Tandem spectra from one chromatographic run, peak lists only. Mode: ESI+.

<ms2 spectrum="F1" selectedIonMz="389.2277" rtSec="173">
<mz>106.0755 152.0803 209.1371 289.1332 296.1732 297.1500 309.0210 329.1709 373.1944 387.1784</mz>
<int>23 23 23 45 24 28 27 54 30 100</int>
</ms2>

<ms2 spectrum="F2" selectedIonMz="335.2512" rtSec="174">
<mz>127.0725 149.0946 159.1175 271.1985 283.2051 289.2140 299.1989 300.2059 317.2084 319.2157</mz>
<int>43 46 56 45 64 41 67 38 100 39</int>
</ms2>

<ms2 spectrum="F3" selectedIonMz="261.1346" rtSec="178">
<mz>153.0981 167.1066 180.9458 183.1339 186.1159 191.0699 203.1082 213.0980 217.1181 233.1160</mz>
<int>42 38 44 100 46 39 36 41 38 53</int>
</ms2>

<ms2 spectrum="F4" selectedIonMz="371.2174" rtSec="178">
<mz>165.0533 199.1519 267.1157 309.1193 325.1698 329.1675 339.1288 353.1624 369.1376 369.1516</mz>
<int>61 62 99 74 66 88 62 74 65 100</int>
</ms2>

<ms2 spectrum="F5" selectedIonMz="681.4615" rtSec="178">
<mz>329.1711 330.1738 331.1797 357.2043 359.2065 371.1857 373.1964 374.1966 375.2125 376.2161</mz>
<int>88 14 10 11 9 10 38 10 100 33</int>
</ms2>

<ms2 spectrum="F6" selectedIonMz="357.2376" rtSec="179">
<mz>109.0985 121.1044 127.0060 179.0764 179.1169 183.1191 241.1217 279.1199 298.1915 355.1860</mz>
<int>90 73 64 59 84 60 100 100 66 90</int>
</ms2>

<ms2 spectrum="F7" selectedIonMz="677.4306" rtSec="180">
<mz>329.1724 330.1774 343.2052 353.1808 371.1819 372.1856 373.1964 374.1974 375.1412 375.2148</mz>
<int>100 16 4 4 60 13 17 5 3 13</int>
</ms2>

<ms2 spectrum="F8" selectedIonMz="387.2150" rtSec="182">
<mz>158.0752 196.1247 215.1400 301.0844 302.1833 310.1351 327.1551 327.2047 385.1317 385.1944</mz>
<int>32 33 36 34 30 34 36 35 39 100</int>
</ms2>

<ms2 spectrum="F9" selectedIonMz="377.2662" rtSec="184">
<mz>109.1000 163.1081 179.1084 187.1102 189.1297 299.1952 300.1990 357.2071 360.2149 375.2162</mz>
<int>38 16 25 16 15 15 15 18 15 100</int>
</ms2>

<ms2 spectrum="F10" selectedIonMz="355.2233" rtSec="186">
<mz>161.0987 189.0910 189.1254 201.0839 243.1349 275.1305 279.1183 289.1398 297.1881 337.1901</mz>
<int>35 31 42 31 40 52 56 100 30 31</int>
</ms2>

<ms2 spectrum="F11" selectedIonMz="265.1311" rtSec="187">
<mz>109.1003 137.0949 179.0722 197.1178 203.0782 203.1329 205.1206 206.1272 219.1017 263.1662</mz>
<int>19 13 13 100 15 12 18 14 35 18</int>
</ms2>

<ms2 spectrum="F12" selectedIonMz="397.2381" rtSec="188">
<mz>205.1229 217.1640 239.1400 245.1093 294.0612 325.1270 349.1163 355.1894 356.1939 357.2043</mz>
<int>59 58 80 65 62 63 80 100 71 91</int>
</ms2>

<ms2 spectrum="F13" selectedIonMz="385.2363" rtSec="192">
<mz>179.1054 180.9904 183.0683 194.1083 245.1133 305.1354 306.1387 307.1387 360.0897 383.1427</mz>
<int>7 7 8 11 12 100 22 10 7 14</int>
</ms2>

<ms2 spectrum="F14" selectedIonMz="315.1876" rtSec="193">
<mz>133.1010 135.0782 169.0958 170.1124 182.1114 185.1276 195.1193 255.1346 299.1975 313.1702</mz>
<int>45 40 60 41 43 48 100 47 99 79</int>
</ms2>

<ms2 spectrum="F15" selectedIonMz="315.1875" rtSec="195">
<mz>121.0977 149.0953 159.1121 195.1182 237.1039 277.0533 281.1908 295.0631 299.1984 313.1818</mz>
<int>75 66 71 87 92 73 76 69 100 70</int>
</ms2>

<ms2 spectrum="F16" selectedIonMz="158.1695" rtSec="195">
<mz>102.0928 106.9937 116.9731 117.0054 119.0829 124.9600 125.0089 137.0012 139.0513 142.0211</mz>
<int>100 30 26 39 27 30 29 31 34 30</int>
</ms2>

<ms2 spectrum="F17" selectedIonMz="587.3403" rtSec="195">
<mz>153.0523 193.0872 253.1244 290.1780 305.1355 306.1397 363.1934 500.2674 584.3069 585.3136</mz>
<int>10 10 10 9 100 23 12 10 11 13</int>
</ms2>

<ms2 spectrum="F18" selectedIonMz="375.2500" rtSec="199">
<mz>138.1380 198.0722 214.1319 225.1303 285.2173 299.1970 305.1397 356.2144 361.1946 373.1976</mz>
<int>19 20 16 20 20 21 19 24 17 100</int>
</ms2>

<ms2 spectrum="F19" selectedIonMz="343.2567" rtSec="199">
<mz>115.8655 145.1040 173.0914 189.0838 223.1499 282.1575 283.2050 285.2165 305.1938 341.2092</mz>
<int>13 11 11 14 11 12 20 12 11 100</int>
</ms2>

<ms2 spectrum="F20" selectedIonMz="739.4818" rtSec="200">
<mz>149.0921 373.2088 375.2161 381.2025 382.2019 383.2007 387.2076 387.2456 417.1872 420.1828</mz>
<int>21 16 26 100 28 15 14 14 19 17</int>
</ms2>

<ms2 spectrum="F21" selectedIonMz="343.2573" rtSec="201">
<mz>121.0979 153.0698 208.0953 229.1757 265.1925 305.1354 321.0982 321.6573 327.1945 341.2065</mz>
<int>12 9 8 8 13 14 8 9 9 100</int>
</ms2>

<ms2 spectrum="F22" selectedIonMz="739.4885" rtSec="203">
<mz>267.2102 283.2110 357.1494 357.2008 381.2032 382.2080 417.2169 693.3747 695.4005 696.4011</mz>
<int>4 4 7 5 100 15 10 5 10 5</int>
</ms2>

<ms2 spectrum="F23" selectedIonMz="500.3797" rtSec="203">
<mz>189.1617 211.1502 267.2103 283.2031 285.2218 286.2226 303.2328 341.1746 349.2243 359.1943</mz>
<int>16 18 24 27 100 39 31 35 16 21</int>
</ms2>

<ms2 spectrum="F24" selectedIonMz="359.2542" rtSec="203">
<mz>109.1007 161.0966 189.0891 267.2087 283.2027 339.1891 341.2119 343.2243 349.2252 357.2039</mz>
<int>100 37 48 35 40 41 40 35 36 86</int>
</ms2>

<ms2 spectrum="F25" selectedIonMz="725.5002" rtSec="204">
<mz>285.2190 369.1717 387.1832 401.2287 402.2336 403.1751 405.1938 423.2040 424.2083 723.4167</mz>
<int>34 56 52 100 89 36 73 92 33 35</int>
</ms2>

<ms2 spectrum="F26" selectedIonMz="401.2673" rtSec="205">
<mz>183.1179 187.1111 267.2092 285.2195 286.2221 341.2097 343.2231 344.2249 379.7227 399.2142</mz>
<int>15 20 26 100 24 26 88 15 20 64</int>
</ms2>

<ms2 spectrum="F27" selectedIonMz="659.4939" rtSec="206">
<mz>109.1062 339.1934 341.2067 342.2112 343.2236 344.2258 359.2223 361.2432 500.3292 656.3398</mz>
<int>7 21 52 11 100 26 9 6 7 6</int>
</ms2>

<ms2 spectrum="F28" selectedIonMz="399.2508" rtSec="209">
<mz>169.1152 174.1015 285.2248 337.1746 343.2235 345.1885 357.2024 358.2029 381.1974 397.2175</mz>
<int>28 26 51 33 46 29 75 54 44 100</int>
</ms2>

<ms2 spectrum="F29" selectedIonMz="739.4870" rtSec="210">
<mz>149.0949 183.1140 213.1235 337.1229 357.1453 359.2170 381.2034 382.2028 403.1520 417.2282</mz>
<int>15 14 12 12 21 14 100 36 13 16</int>
</ms2>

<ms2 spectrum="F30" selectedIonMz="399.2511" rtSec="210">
<mz>171.1188 219.0585 285.2176 343.2276 355.1502 357.2047 359.2156 361.2249 397.1677 397.2212</mz>
<int>14 14 20 52 21 21 25 19 24 100</int>
</ms2>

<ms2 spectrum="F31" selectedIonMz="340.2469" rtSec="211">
<mz>75.0901 158.1089 181.0992 183.1224 216.1468 284.2063 285.2161 287.1610 302.2224 325.2191</mz>
<int>72 79 80 79 75 87 100 67 97 70</int>
</ms2>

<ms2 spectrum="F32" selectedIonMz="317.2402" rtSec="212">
<mz>109.0977 119.0871 187.1498 211.1440 239.1823 240.9828 299.1966 300.2033 301.2187 315.2213</mz>
<int>18 20 22 21 19 32 100 20 20 53</int>
</ms2>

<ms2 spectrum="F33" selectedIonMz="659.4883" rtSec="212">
<mz>285.2198 339.1917 341.2083 342.2115 343.2242 344.2269 357.2034 359.1902 361.2357 500.3345</mz>
<int>2 4 54 13 100 13 2 2 3 3</int>
</ms2>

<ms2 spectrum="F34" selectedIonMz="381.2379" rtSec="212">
<mz>267.2115 285.2202 286.2207 331.2112 339.1913 340.2150 340.7169 341.2112 343.2236 357.1995</mz>
<int>9 25 7 8 7 12 9 8 100 7</int>
</ms2>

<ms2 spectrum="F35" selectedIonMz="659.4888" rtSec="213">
<mz>285.2178 339.1931 341.2074 342.2112 343.2239 344.2250 357.2032 361.2312 500.3275 500.8351</mz>
<int>3 4 61 16 100 12 4 3 4 3</int>
</ms2>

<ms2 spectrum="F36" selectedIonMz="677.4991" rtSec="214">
<mz>225.1672 341.2037 343.2252 355.1876 357.2003 359.1194 359.2177 360.2211 361.2350 675.3310</mz>
<int>11 27 27 30 72 11 100 13 18 13</int>
</ms2>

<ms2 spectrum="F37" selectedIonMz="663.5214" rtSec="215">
<mz>299.1514 329.1704 333.0927 335.1892 341.2075 343.2222 344.2219 345.2324 595.2629 661.3314</mz>
<int>10 22 15 10 14 100 40 25 11 14</int>
</ms2>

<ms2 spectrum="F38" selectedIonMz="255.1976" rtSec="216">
<mz>133.1022 139.1108 155.0817 156.0947 157.1033 197.1304 212.1541 213.1282 213.1632 237.1672</mz>
<int>44 36 30 32 32 100 43 46 27 40</int>
</ms2>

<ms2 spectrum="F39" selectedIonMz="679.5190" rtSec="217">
<mz>285.2160 343.2229 344.2265 345.2302 356.1921 357.2029 358.2050 359.2193 360.2206 361.2248</mz>
<int>13 93 59 21 16 49 21 100 34 11</int>
</ms2>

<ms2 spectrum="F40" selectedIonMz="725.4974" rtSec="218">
<mz>285.2191 343.2241 369.1727 387.1830 388.1871 404.2542 405.1949 406.1975 411.2093 423.2039</mz>
<int>15 37 14 66 15 12 100 33 15 33</int>
</ms2>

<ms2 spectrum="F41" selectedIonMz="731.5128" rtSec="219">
<mz>343.2233 344.2259 345.2293 353.1675 377.1220 411.2105 412.1714 412.2129 413.1968 414.1938</mz>
<int>100 24 6 7 2 53 3 13 10 2</int>
</ms2>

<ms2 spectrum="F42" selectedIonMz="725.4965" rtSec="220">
<mz>323.1591 343.2230 369.1732 387.1819 388.1878 403.2425 405.1935 406.2006 411.2072 423.2040</mz>
<int>14 32 15 65 10 17 100 26 11 21</int>
</ms2>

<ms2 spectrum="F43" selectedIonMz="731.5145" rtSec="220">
<mz>325.2130 343.2240 344.2265 344.2747 345.2307 353.1705 411.2105 412.2152 413.1897 415.2109</mz>
<int>2 100 17 2 3 3 50 17 6 2</int>
</ms2>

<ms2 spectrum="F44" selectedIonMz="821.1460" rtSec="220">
<mz>322.2040 322.7056 331.2094 340.2140 340.7163 500.3324 500.8364 501.3340 660.4472 660.9481</mz>
<int>100 44 24 19 11 75 40 15 14 11</int>
</ms2>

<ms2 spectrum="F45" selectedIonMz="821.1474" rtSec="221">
<mz>322.2050 322.7052 323.2078 331.2094 340.2146 340.7170 500.3317 500.8338 501.3323 660.4468</mz>
<int>100 42 16 29 29 15 79 52 22 14</int>
</ms2>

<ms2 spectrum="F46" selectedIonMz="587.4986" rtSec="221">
<mz>173.1306 225.1613 257.2252 267.2101 285.2203 286.2293 297.2232 551.4208 569.4330 570.4377</mz>
<int>21 20 18 40 100 32 21 29 40 23</int>
</ms2>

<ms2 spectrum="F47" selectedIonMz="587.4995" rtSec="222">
<mz>185.0968 267.2081 283.2072 285.2198 286.2248 343.2228 551.4205 552.4296 569.4332 570.4356</mz>
<int>17 38 36 100 30 31 20 19 57 22</int>
</ms2>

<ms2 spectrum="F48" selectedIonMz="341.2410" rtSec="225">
<mz>53.0061 105.0713 133.1032 189.1033 265.1917 284.1806 301.9875 310.1296 323.2049 339.1974</mz>
<int>72 81 85 79 74 98 78 88 79 100</int>
</ms2>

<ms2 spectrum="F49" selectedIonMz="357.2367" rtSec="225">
<mz>119.0878 209.1305 210.2513 211.1033 212.1512 267.1260 297.1523 299.1949 312.1758 355.1869</mz>
<int>19 18 16 17 18 18 18 24 17 100</int>
</ms2>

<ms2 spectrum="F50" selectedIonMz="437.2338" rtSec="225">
<mz>149.9914 189.0842 202.7657 301.2135 339.0232 343.2201 357.2041 358.2053 404.1112 435.1534</mz>
<int>13 13 13 15 15 16 100 39 15 15</int>
</ms2>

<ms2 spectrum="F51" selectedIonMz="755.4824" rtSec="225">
<mz>253.1603 304.1352 341.2074 342.2118 357.2059 415.1576 428.1175 437.1931 438.1945 439.1944</mz>
<int>7 6 39 6 7 9 7 100 42 6</int>
</ms2>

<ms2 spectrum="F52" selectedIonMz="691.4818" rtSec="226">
<mz>296.1618 341.2078 342.2098 345.1825 355.1867 356.1913 357.2034 358.2063 359.2121</mz>
<int>1 7 2 1 14 3 100 28 5</int>
</ms2>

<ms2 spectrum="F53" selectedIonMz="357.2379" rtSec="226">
<mz>107.0797 216.1519 255.1761 297.1427 298.1549 312.1726 345.1975 345.6896 354.6983 355.1878</mz>
<int>7 7 7 10 7 9 9 9 13 100</int>
</ms2>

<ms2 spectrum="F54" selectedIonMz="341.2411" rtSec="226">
<mz>144.9821 152.0674 167.0484 174.1352 188.1604 189.1306 256.1672 283.1617 285.2145 300.1679</mz>
<int>65 74 57 59 82 66 63 100 63 62</int>
</ms2>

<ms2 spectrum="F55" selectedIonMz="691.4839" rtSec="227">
<mz>295.1704 341.2063 342.2137 354.1957 355.1869 356.1912 357.2043 357.2639 358.2070 359.2099</mz>
<int>1 1 1 1 14 5 100 1 21 3</int>
</ms2>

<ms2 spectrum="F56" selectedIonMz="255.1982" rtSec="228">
<mz>142.0726 155.0862 156.0924 157.0983 165.0674 196.1263 197.1321 211.1480 212.1590 213.1599</mz>
<int>51 68 44 48 44 49 100 62 58 74</int>
</ms2>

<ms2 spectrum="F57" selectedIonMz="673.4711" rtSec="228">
<mz>295.1648 297.1447 318.2095 341.2084 342.2105 343.2221 355.1867 356.1907 357.2036 358.2033</mz>
<int>2 2 2 100 21 9 24 5 4 2</int>
</ms2>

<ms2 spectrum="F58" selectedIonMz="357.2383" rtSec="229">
<mz>197.1327 211.1475 212.1565 277.1563 295.1685 296.1750 297.1443 337.1809 354.6949 355.1886</mz>
<int>4 2 2 4 5 2 7 2 8 100</int>
</ms2>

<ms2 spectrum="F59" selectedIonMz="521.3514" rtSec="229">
<mz>187.0857 336.1854 345.1881 353.1832 353.6906 354.1946 354.6966 355.1548 355.1967 374.1714</mz>
<int>12 22 40 14 13 100 52 16 20 12</int>
</ms2>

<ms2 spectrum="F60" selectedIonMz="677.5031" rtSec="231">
<mz>215.1498 271.2033 341.2074 343.2218 344.2246 355.1875 356.1857 357.2047 358.2093 483.2511</mz>
<int>9 9 40 100 11 39 13 48 27 9</int>
</ms2>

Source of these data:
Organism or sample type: Cyanobacteria
Instrument: maXis
Preparation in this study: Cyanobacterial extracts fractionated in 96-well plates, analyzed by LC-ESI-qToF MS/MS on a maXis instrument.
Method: LC-ESI-qToF MS/MS, maXis
Study: Cyanobacteria
Repository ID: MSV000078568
